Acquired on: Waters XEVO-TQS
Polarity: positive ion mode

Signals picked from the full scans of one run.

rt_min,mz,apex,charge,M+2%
2.63,514.185,1.3e8,-,-
2.63,514.121,1.3e8,-,-
2.65,458.495,1.3e8,-,-
2.65,458.367,1.3e8,-,-
2.65,458.175,1.3e8,-,-
2.70,458.431,1.3e8,-,-
2.73,514.313,1.3e8,-,-
2.75,458.239,1.3e8,-,-
2.80,514.250,1.3e8,-,-
2.80,514.313,1.3e8,-,-
2.80,514.377,1.3e8,-,-
2.80,514.506,1.3e8,-,-
2.89,458.367,1.3e8,-,-
2.89,458.303,1.3e8,-,-
3.00,458.303,1.3e8,-,-
3.05,140.201,5.4e7,-,-
3.09,140.009,5.8e7,-,-
3.09,140.265,4.2e7,-,-
3.10,140.137,5.9e7,-,-
3.10,139.881,5.9e7,-,-
3.10,140.073,5.9e7,-,-
3.10,139.945,5.7e7,-,-
3.10,139.817,5.6e7,-,-
3.10,139.689,4.9e7,-,-
3.10,139.625,4.3e7,-,-
3.10,139.561,3.3e7,-,-
3.10,140.329,2.8e7,-,-
3.12,139.753,6.2e7,-,-
3.17,514.313,1.3e8,-,-
3.17,514.377,1.3e8,-,-
3.17,514.442,1.3e8,-,-
3.17,514.506,1.3e8,-,-
3.17,514.185,1.3e8,-,-
3.19,514.250,1.3e8,-,-
3.19,831.346,2.6e7,-,-
3.21,832.178,6.0e7,-,-
3.21,758.379,5.7e7,-,-
3.21,758.315,5.7e7,-,-
3.21,831.666,5.7e7,-,-
3.21,758.891,5.6e7,-,-
3.21,832.306,5.4e7,-,-
3.21,832.882,5.3e7,-,-
3.21,832.754,5.3e7,-,-
3.21,832.562,5.0e7,-,-
3.21,833.074,4.9e7,-,-
3.21,759.659,4.9e7,-,-
3.21,832.690,4.8e7,-,-
3.21,833.138,4.6e7,-,-
3.21,833.970,4.2e7,-,-
3.21,833.458,4.2e7,-,-
3.21,834.034,4.0e7,-,-
3.21,833.778,4.0e7,-,-
3.21,833.650,4.0e7,-,-
3.21,834.162,3.7e7,-,-
3.21,834.226,3.3e7,-,-
3.21,834.482,2.7e7,-,-
3.23,757.931,8.1e7,-,-
3.23,683.938,8.0e7,-,-
3.23,757.867,7.9e7,-,-
3.23,758.059,7.6e7,-,-
3.23,757.803,7.3e7,-,-
3.23,758.123,7.3e7,-,-
3.23,757.995,7.1e7,-,-
3.23,757.611,6.8e7,-,-
3.23,757.739,6.8e7,-,-
3.23,831.794,6.5e7,-,-
3.23,831.858,6.4e7,-,-
3.23,758.187,6.2e7,-,-
3.23,683.554,6.2e7,-,-
3.23,832.050,6.2e7,-,-
3.23,758.251,6.0e7,-,-
3.23,831.922,6.0e7,-,-
3.23,757.547,6.0e7,-,-
3.23,758.443,6.0e7,-,-
3.23,758.827,5.9e7,-,-
3.23,759.019,5.9e7,-,-
3.23,831.986,5.8e7,-,-
3.23,832.114,5.8e7,-,-
3.23,758.955,5.7e7,-,-
3.23,832.434,5.6e7,-,-
3.23,831.730,5.5e7,-,-
3.23,758.763,5.4e7,-,-
3.23,759.083,5.4e7,-,-
3.23,758.635,5.3e7,-,-
3.23,832.242,5.3e7,-,-
3.23,758.699,5.2e7,-,-
3.23,832.818,5.2e7,-,-
3.23,758.571,5.2e7,-,-
3.23,832.370,5.1e7,-,-
3.23,757.483,5.1e7,-,-
3.23,832.498,5.1e7,-,-
3.23,759.147,5.0e7,-,-
3.23,832.946,5.0e7,-,-
3.23,759.467,5.0e7,-,-
3.23,759.723,4.9e7,-,-
3.23,759.403,4.9e7,-,-
3.23,831.538,4.9e7,-,-
3.23,759.339,4.8e7,-,-
3.23,759.851,4.8e7,-,-
3.23,832.626,4.7e7,-,-
3.23,759.979,4.6e7,-,-
3.23,759.595,4.6e7,-,-
3.23,833.010,4.6e7,-,-
3.23,759.211,4.6e7,-,-
3.23,685.859,4.6e7,-,-
3.23,685.155,4.6e7,-,-
3.23,759.787,4.5e7,-,-
3.23,685.283,4.5e7,-,-
3.23,759.531,4.5e7,-,-
3.23,760.171,4.4e7,-,-
3.23,833.842,4.4e7,-,-
3.23,833.394,4.4e7,-,-
3.23,833.266,4.3e7,-,-
3.23,833.522,4.3e7,-,-
3.23,833.714,4.3e7,-,-
3.23,833.330,4.3e7,-,-
3.23,831.474,4.2e7,-,-
3.23,833.586,4.1e7,-,-
3.23,760.235,4.1e7,-,-
3.23,833.906,4.0e7,-,-
3.23,834.098,3.9e7,-,-
3.23,686.179,3.8e7,-,-
3.23,760.299,3.7e7,-,-
3.23,760.363,3.5e7,-,-
3.23,760.427,3.4e7,-,-
3.23,686.243,3.4e7,-,-
3.23,831.410,3.3e7,-,-
3.23,834.290,3.3e7,-,-
3.23,834.354,3.2e7,-,-
3.23,683.362,2.9e7,-,-
3.23,757.355,2.7e7,-,-
3.23,760.683,2.7e7,-,-
3.23,760.875,2.7e7,-,-
3.23,686.371,2.7e7,-,-
3.23,760.619,2.6e7,-,-
3.25,458.495,1.3e8,-,-
3.25,458.367,1.3e8,-,-
3.25,458.559,1.3e8,-,-
3.25,458.303,1.3e8,-,-
3.25,458.239,1.3e8,-,-
3.25,684.002,8.2e7,-,-
3.25,683.874,8.1e7,-,-
3.25,684.066,7.9e7,-,-
3.25,684.130,7.8e7,-,-
3.25,683.810,7.6e7,-,-
3.25,683.746,7.5e7,-,-
3.25,684.195,7.1e7,-,-
3.25,683.618,7.1e7,-,-
3.25,684.258,6.3e7,-,-
3.25,684.322,6.1e7,-,-
3.25,684.387,5.9e7,-,-
3.25,684.643,5.8e7,-,-
3.25,684.450,5.8e7,-,-
3.25,685.027,5.7e7,-,-
3.25,758.507,5.7e7,-,-
3.25,684.514,5.7e7,-,-
3.25,684.835,5.6e7,-,-
3.25,684.963,5.6e7,-,-
3.25,684.771,5.5e7,-,-
3.25,683.490,5.4e7,-,-
3.25,831.602,5.3e7,-,-
3.25,684.706,5.3e7,-,-
3.25,684.899,5.2e7,-,-
3.25,759.915,5.2e7,-,-
3.25,685.091,5.1e7,-,-
3.25,760.043,4.9e7,-,-
3.25,759.275,4.8e7,-,-
3.25,685.411,4.7e7,-,-
3.25,685.219,4.4e7,-,-
3.25,685.603,4.4e7,-,-
3.25,685.987,4.4e7,-,-
3.25,609.945,4.3e7,-,-
3.25,685.667,4.3e7,-,-
3.25,685.475,4.3e7,-,-
3.25,685.795,4.3e7,-,-
3.25,760.107,4.3e7,-,-
3.25,610.009,4.2e7,-,-
3.25,686.115,4.1e7,-,-
3.25,685.347,4.1e7,-,-
3.25,833.202,4.1e7,-,-
3.25,685.923,4.1e7,-,-
3.25,609.881,4.0e7,-,-
3.25,610.137,4.0e7,-,-
3.25,609.689,4.0e7,-,-
3.25,686.051,4.0e7,-,-
3.25,683.426,4.0e7,-,-
3.25,609.753,3.9e7,-,-
3.25,757.419,3.9e7,-,-
3.25,609.625,3.8e7,-,-
3.25,686.307,3.6e7,-,-
3.25,610.265,3.5e7,-,-
3.25,610.329,3.4e7,-,-
3.25,610.393,3.2e7,-,-
3.25,760.555,3.0e7,-,-
3.25,760.491,2.9e7,-,-
3.25,609.497,2.9e7,-,-
3.25,611.033,2.8e7,-,-
3.25,610.969,2.7e7,-,-
3.25,610.777,2.6e7,-,-
3.26,683.682,7.2e7,-,-
3.26,757.675,6.5e7,-,-
3.26,684.579,5.2e7,-,-
3.26,685.731,4.7e7,-,-
3.26,610.073,4.5e7,-,-
3.26,609.817,4.4e7,-,-
3.26,610.201,4.1e7,-,-
3.26,685.539,3.9e7,-,-
3.26,610.585,2.8e7,-,-
3.26,610.457,2.7e7,-,-
3.26,760.811,2.6e7,-,-
3.26,610.905,2.6e7,-,-
3.28,458.431,1.3e8,-,-
3.28,609.561,3.3e7,-,-
3.81,180.663,3.1e7,-,-
3.83,180.919,4.0e7,-,-
3.83,180.983,3.9e7,-,-
3.85,140.009,7.7e7,-,-
3.88,140.073,8.0e7,-,-
3.90,139.945,8.1e7,-,-
3.90,180.791,3.9e7,-,-
3.90,180.599,3.1e7,-,-
3.92,140.137,7.9e7,-,-
3.92,139.753,7.6e7,-,-
3.92,180.855,4.1e7,-,-
3.92,139.497,3.3e7,-,-
3.93,139.817,7.4e7,-,-
3.93,140.201,7.3e7,-,-
3.93,139.689,6.9e7,-,-
3.93,139.625,6.1e7,-,-
3.93,140.265,5.9e7,-,-
3.93,140.329,4.3e7,-,-
3.95,139.881,7.7e7,-,-
3.95,139.561,5.0e7,-,-
3.97,181.047,4.2e7,-,-
3.97,180.727,3.8e7,-,-
4.09,181.303,2.8e7,-,-
4.13,181.111,4.2e7,-,-
4.15,181.239,3.5e7,-,-
4.15,262.928,2.8e7,-,-
4.16,181.175,3.9e7,-,-
4.16,262.992,3.0e7,-,-
4.16,263.056,2.9e7,-,-
4.16,263.184,2.8e7,-,-
4.16,262.736,2.8e7,-,-
4.16,262.800,2.7e7,-,-
4.18,262.864,2.9e7,-,-
4.20,129.061,2.8e7,-,-
6.31,267.922,4.6e7,-,-
6.35,268.050,4.8e7,-,-
6.35,267.602,3.6e7,-,-
6.37,267.730,4.0e7,-,-
6.37,267.538,2.9e7,-,-
6.37,267.474,2.6e7,-,-
6.68,268.242,3.3e7,-,-
6.74,268.178,4.0e7,-,-
6.74,269.906,4.0e7,-,-
6.74,270.162,3.4e7,-,-
6.74,270.098,3.3e7,-,-
6.81,268.114,4.6e7,-,-
6.81,267.858,4.5e7,-,-
6.81,267.794,4.4e7,-,-
6.81,269.842,3.8e7,-,-
6.81,267.666,3.7e7,-,-
6.81,269.650,3.3e7,-,-
6.81,269.522,2.9e7,-,-
6.83,267.986,4.8e7,-,-
6.83,269.970,3.6e7,-,-
6.90,270.034,3.8e7,-,-
6.91,270.226,2.6e7,-,-
6.93,269.714,3.2e7,-,-
6.95,269.586,3.3e7,-,-
6.97,269.778,3.6e7,-,-
6.98,178.678,3.2e7,-,-
7.00,179.062,4.0e7,-,-
7.00,178.870,4.0e7,-,-
7.00,178.998,3.8e7,-,-
7.00,179.254,3.6e7,-,-
7.14,179.126,4.1e7,-,-
7.14,178.806,3.4e7,-,-
7.14,178.614,2.7e7,-,-
7.27,179.190,3.9e7,-,-
7.27,178.934,3.8e7,-,-
7.30,178.742,3.4e7,-,-
7.58,178.934,3.2e7,-,-
7.58,179.190,2.9e7,-,-
7.58,178.742,2.8e7,-,-
7.62,251.149,2.9e7,-,-
7.69,178.806,2.6e7,-,-
7.74,253.005,3.2e7,-,-
7.74,252.749,3.0e7,-,-
7.74,253.133,2.6e7,-,-
7.83,250.957,3.6e7,-,-
7.83,250.701,3.3e7,-,-
8.13,252.685,3.2e7,-,-
8.92,179.062,3.7e7,-,-
8.94,178.870,3.7e7,-,-
8.94,179.126,3.7e7,-,-
8.94,178.998,3.5e7,-,-
8.94,178.934,3.4e7,-,-
8.94,178.806,3.3e7,-,-
8.94,179.190,3.2e7,-,-
8.94,178.678,2.8e7,-,-
8.94,179.254,2.7e7,-,-
8.96,178.742,2.8e7,-,-
9.12,251.021,3.4e7,-,-
9.17,250.765,3.3e7,-,-
9.17,253.069,3.3e7,-,-
9.17,252.621,2.9e7,-,-
9.17,250.573,2.8e7,-,-
9.19,250.893,3.6e7,-,-
9.19,250.829,3.6e7,-,-
9.19,252.941,3.3e7,-,-
9.19,252.877,3.2e7,-,-
9.19,252.813,3.2e7,-,-
9.19,250.637,3.2e7,-,-
9.19,250.509,2.7e7,-,-
9.19,252.557,2.7e7,-,-
9.21,251.085,3.2e7,-,-
9.21,341.797,2.7e7,-,-
9.24,687.267,3.1e7,-,-
9.24,687.331,2.9e7,-,-
9.24,341.605,2.7e7,-,-
9.26,685.219,9.6e7,-,-
9.26,686.115,8.6e7,-,-
9.26,685.411,8.5e7,-,-
9.26,685.667,8.3e7,-,-
9.26,687.011,4.0e7,-,-
9.28,683.682,1.3e8,-,-
9.28,683.746,1.3e8,-,-
9.28,683.810,1.3e8,-,-
9.28,684.130,1.3e8,-,-
9.28,684.066,1.3e8,-,-
9.28,684.002,1.3e8,-,-
9.28,683.938,1.3e8,-,-
9.28,683.874,1.3e8,-,-
9.28,684.195,1.3e8,-,-
9.28,684.258,1.3e8,-,-
9.28,683.618,1.3e8,-,-
9.28,683.554,1.3e8,-,-
9.28,684.322,1.3e8,-,-
9.28,684.387,1.2e8,-,-
9.28,684.963,1.1e8,-,-
9.28,684.899,1.1e8,-,-
9.28,684.450,1.1e8,-,-
9.28,684.835,1.1e8,-,-
9.28,684.643,1.1e8,-,-
9.28,684.771,1.1e8,-,-
9.28,684.514,1.1e8,-,-
9.28,683.490,1.1e8,-,-
9.28,685.091,1.1e8,-,-
9.28,684.579,1.1e8,-,-
9.28,684.706,1.1e8,-,-
9.28,685.027,1.0e8,-,-
9.28,685.155,9.9e7,-,-
9.28,685.859,9.3e7,-,-
9.28,685.795,9.3e7,-,-
9.28,685.283,9.1e7,-,-
9.28,685.731,9.1e7,-,-
9.28,683.426,9.0e7,-,-
9.28,685.987,9.0e7,-,-
9.28,685.347,8.8e7,-,-
9.28,686.051,8.7e7,-,-
9.28,685.475,8.6e7,-,-
9.28,685.603,8.5e7,-,-
9.28,685.539,8.3e7,-,-
9.28,686.179,8.0e7,-,-
9.28,686.243,7.0e7,-,-
9.28,686.307,6.3e7,-,-
9.28,686.371,5.8e7,-,-
9.28,683.362,5.8e7,-,-
9.28,686.435,5.4e7,-,-
9.28,686.499,4.6e7,-,-
9.28,686.755,4.4e7,-,-
9.28,686.627,4.4e7,-,-
9.28,686.563,4.3e7,-,-
9.28,686.883,4.3e7,-,-
9.28,686.947,4.2e7,-,-
9.28,686.691,4.1e7,-,-
9.28,686.819,4.1e7,-,-
9.28,687.139,4.0e7,-,-
9.28,687.075,3.8e7,-,-
9.28,687.203,3.3e7,-,-
9.28,341.925,2.7e7,-,-
9.28,341.989,2.6e7,-,-
9.30,757.995,1.3e8,-,-
9.30,757.931,1.3e8,-,-
9.30,757.867,1.3e8,-,-
9.30,757.803,1.3e8,-,-
9.30,757.739,1.3e8,-,-
9.30,757.675,1.3e8,-,-
9.30,758.059,1.3e8,-,-
9.30,685.923,8.8e7,-,-
9.30,341.733,3.0e7,-,-
9.30,341.861,2.9e7,-,-
9.30,683.298,2.7e7,-,-
9.31,758.187,1.3e8,-,-
9.31,758.251,1.3e8,-,-
9.31,758.827,1.3e8,-,-
9.31,758.123,1.3e8,-,-
9.31,757.611,1.3e8,-,-
